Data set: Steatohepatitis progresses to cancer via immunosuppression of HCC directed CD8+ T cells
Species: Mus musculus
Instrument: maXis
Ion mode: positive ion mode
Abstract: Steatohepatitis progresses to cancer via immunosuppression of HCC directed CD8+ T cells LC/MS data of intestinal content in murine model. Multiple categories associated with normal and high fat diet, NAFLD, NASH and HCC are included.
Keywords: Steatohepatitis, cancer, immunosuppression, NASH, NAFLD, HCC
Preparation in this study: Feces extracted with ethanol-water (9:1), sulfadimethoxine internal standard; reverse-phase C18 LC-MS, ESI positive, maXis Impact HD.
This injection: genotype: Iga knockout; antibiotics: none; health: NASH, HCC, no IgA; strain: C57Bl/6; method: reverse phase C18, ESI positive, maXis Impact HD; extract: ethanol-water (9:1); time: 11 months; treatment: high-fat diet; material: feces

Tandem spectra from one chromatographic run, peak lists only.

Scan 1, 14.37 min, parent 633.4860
225.0440:4 227.1024:5 264.2652:4 324.2061:13 326.2185:5 565.4614:11 566.4646:11 592.4891:4 617.5517:4 618.6365:5 630.5257:8 631.4684:6 631.5266:39 633.4850:100

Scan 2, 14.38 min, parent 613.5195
90.0526:1 223.2845:1 263.1637:3 513.4316:2 514.4443:1 581.4450:1 610.4097:1 610.4960:2 610.5735:1 611.3121:1 611.4057:1 611.5024:12 611.5756:1 613.5208:100

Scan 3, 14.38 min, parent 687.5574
81.0663:2 223.1402:2 263.1665:2 403.3590:2 405.3055:2 545.4270:2 619.5410:2 620.5431:3 634.4291:2 684.5380:2 684.5720:3 685.4476:2 685.5395:13 687.5571:100

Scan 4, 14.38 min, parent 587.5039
97.0990:3 106.0663:3 111.0847:4 233.9699:3 263.1598:7 264.1728:4 447.3794:8 490.4151:2 516.3580:2 544.4738:4 584.4922:3 584.5959:3 585.4913:12 587.5026:100

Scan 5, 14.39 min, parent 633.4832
131.0051:3 223.1299:4 264.2648:6 324.1994:6 326.2193:5 565.4594:21 566.4598:14 567.4614:3 613.3975:3 630.5061:7 631.4062:3 631.4427:4 631.5309:55 633.4868:100

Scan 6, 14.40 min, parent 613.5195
223.1278:1 263.1310:1 263.1618:5 473.4000:1 565.3274:1 610.0771:1 610.2997:1 610.4905:3 610.5549:1 610.5844:1 611.3843:1 611.5068:16 611.5737:1 613.5195:100

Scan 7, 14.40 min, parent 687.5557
101.0712:2 140.0673:2 263.1627:2 349.2287:1 447.3944:1 547.4529:1 615.5485:1 619.5337:2 624.4542:1 684.5082:2 684.5607:3 685.4396:2 685.5381:11 687.5571:100

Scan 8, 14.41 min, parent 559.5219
133.8324:2 137.0948:2 295.3053:2 315.2810:2 318.0644:2 441.1967:2 513.5906:3 518.3052:1 542.5125:3 545.4935:3 556.4933:2 557.3765:2 557.4505:2 559.5224:100

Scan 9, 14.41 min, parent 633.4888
159.0392:4 226.9460:4 255.1370:5 267.1339:16 324.2019:6 325.1720:4 325.2133:9 565.4576:14 566.4596:7 571.5126:6 630.5124:14 631.4135:4 631.5300:62 633.4863:100

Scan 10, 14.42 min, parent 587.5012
151.1167:3 179.1404:3 263.1623:6 264.2826:3 265.1750:2 331.3047:3 445.3950:3 447.3792:5 448.3870:4 448.7194:3 571.5182:4 572.5541:3 585.4944:13 587.5034:100

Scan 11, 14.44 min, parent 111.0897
94.0008:14 97.0063:13 97.9925:5 106.0146:33 111.0902:100

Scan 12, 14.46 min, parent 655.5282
123.0933:4 275.1520:2 284.2994:2 355.9496:2 505.3226:2 587.4938:2 590.4757:3 591.3934:3 591.4677:9 592.4749:5 593.4667:2 652.5103:3 653.5124:27 655.5309:100

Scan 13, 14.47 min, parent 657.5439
324.2014:4 587.4893:5 591.4633:8 654.5121:10 655.5267:76 657.5423:100

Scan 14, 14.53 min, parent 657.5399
223.1297:4 263.1687:3 521.4193:3 591.4659:7 592.4692:4 654.5202:7 655.5256:66 657.5426:100

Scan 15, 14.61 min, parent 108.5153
98.9444:100

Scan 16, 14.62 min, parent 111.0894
78.9978:5 93.0442:4 97.0057:6 98.0050:5 100.9456:7 106.0126:15 111.0896:100

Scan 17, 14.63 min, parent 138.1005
80.9434:5 96.0835:6 121.0776:4 122.0631:5 122.0839:5 138.1015:100

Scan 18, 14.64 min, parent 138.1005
98.9996:7 122.0936:10 138.1003:100

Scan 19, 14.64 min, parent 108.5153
80.9365:40 83.9958:100 98.9497:67

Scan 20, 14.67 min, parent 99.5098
86.9996:4 88.0016:21 96.0052:7 97.0068:100 98.0039:68

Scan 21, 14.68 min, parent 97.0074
87.0035:100 97.0079:43

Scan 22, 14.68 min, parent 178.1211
119.0459:3 132.9550:4 133.9734:3 135.9251:19 137.9242:11 139.9077:6 139.9581:6 140.1703:3 153.9304:4 162.9740:5 167.0231:5 171.9647:5 175.1024:6 178.1202:100

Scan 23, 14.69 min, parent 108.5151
77.9961:15 86.0034:12 87.0005:100 88.0038:5 89.0056:13 95.0081:9 96.0066:41 97.0089:13 98.0117:72 99.9478:5 101.0071:4

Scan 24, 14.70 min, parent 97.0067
78.9956:14 85.0041:24 87.0006:100 88.0024:12 90.9458:15 94.9951:14 95.0112:13 97.0047:21

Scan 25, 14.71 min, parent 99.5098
74.9299:4 77.9937:11 78.9963:5 87.0008:51 88.0017:18 96.0046:34 97.0071:100 98.0044:20

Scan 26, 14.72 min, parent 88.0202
74.9307:14 76.9989:14 77.9963:36 85.0039:9 86.0034:100

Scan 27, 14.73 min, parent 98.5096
74.9339:5 77.9956:4 86.0033:5 86.0354:6 87.0016:80 88.0003:14 88.1162:6 90.9454:6 95.0085:11 96.0069:67 97.0067:100

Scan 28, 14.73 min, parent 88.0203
76.9966:14 77.9958:33 86.0048:100

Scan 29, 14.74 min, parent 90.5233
77.9953:16 87.0015:100 88.0012:11 88.0185:10

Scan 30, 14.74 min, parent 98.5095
77.9970:16 79.9949:7 83.0986:6 86.0028:13 87.0016:100 88.0013:20 88.0190:5 88.9978:9 90.0044:5 90.9457:9 95.0107:7 96.0066:52 97.0079:42

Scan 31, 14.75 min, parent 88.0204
77.9964:100 79.0174:13 85.9869:14 86.0079:14

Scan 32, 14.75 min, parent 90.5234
77.9954:7 79.0153:5 87.0013:100 88.0033:9 88.0173:8

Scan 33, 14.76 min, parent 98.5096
77.9951:9 78.0216:8 79.9980:9 86.0051:6 87.0014:100 88.0021:6 96.0061:59 97.0076:35

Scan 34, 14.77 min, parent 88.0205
77.9957:100 86.0021:53 86.0192:21

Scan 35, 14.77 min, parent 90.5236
77.9976:7 79.0158:7 87.0012:100 88.0006:14 88.0206:16

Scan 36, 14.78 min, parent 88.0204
77.9928:27 86.0022:100

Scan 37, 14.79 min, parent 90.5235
77.9968:10 79.0145:4 87.0013:100 88.0016:10

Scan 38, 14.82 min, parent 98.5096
77.9936:19 86.0441:8 87.0011:100 90.9446:9 95.0099:17 96.0072:90 97.0070:19

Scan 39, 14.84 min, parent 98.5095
77.9957:22 82.9936:5 86.0039:14 87.0008:100 88.0030:13 90.0077:5 95.0095:14 96.0073:73 97.0086:25

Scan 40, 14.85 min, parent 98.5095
77.9977:4 86.0032:10 87.0013:100 87.1243:4 88.0039:10 90.9437:7 95.0095:15 96.0064:97 97.0077:10

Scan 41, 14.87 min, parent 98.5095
77.9937:11 86.0039:10 87.0012:100 88.0010:6 90.0031:5 90.9443:5 95.0099:5 96.0067:82

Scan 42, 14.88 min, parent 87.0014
75.0043:18 81.9957:22 82.9782:15 84.0116:100 85.0014:8

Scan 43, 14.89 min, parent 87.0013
76.9958:54 84.0120:100

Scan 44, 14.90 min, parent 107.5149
74.9402:8 75.0060:26 76.9990:13 86.0009:37 88.9487:10 88.9731:11 93.0172:100 95.0085:48 96.0070:15 96.9370:11

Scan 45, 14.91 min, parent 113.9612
90.9452:33 91.9470:1 100.9410:9 108.9575:4 113.9614:100

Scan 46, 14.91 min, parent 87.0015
80.0091:57 84.0117:81 85.0032:57 87.0018:100

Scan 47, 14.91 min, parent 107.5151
75.0093:9 82.0060:6 82.9765:6 84.0130:24 86.0028:26 87.0013:11 87.0174:8 90.8768:12 93.0177:100 95.0127:18 97.9478:4 104.0123:7 105.0270:8

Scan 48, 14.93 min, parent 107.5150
75.0085:19 76.9982:12 77.9972:23 84.0337:11 85.9426:6 86.0030:100 93.0191:15 95.0094:45 97.9506:8 98.9446:12

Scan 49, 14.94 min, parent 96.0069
77.9958:20 86.0038:19 87.0014:100 90.9429:6 96.0067:36

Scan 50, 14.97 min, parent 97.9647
77.9971:10 86.0043:4 87.0013:100 90.9450:10 96.0066:49

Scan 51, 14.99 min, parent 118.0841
78.9821:11 85.9431:16 87.0038:13 89.0091:13 90.9443:26 92.9128:19 92.9457:35 94.0093:15 98.9718:25 99.0000:12 100.9426:12 104.0044:16 113.9604:21 118.0842:100

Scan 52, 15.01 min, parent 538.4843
307.8633:17 321.9403:18 339.9956:17 357.0855:18 394.3199:17 461.2643:22 475.1059:18 498.4980:17 499.5107:17 507.4887:31 510.0001:100 510.4975:36 515.1566:22 519.0022:30
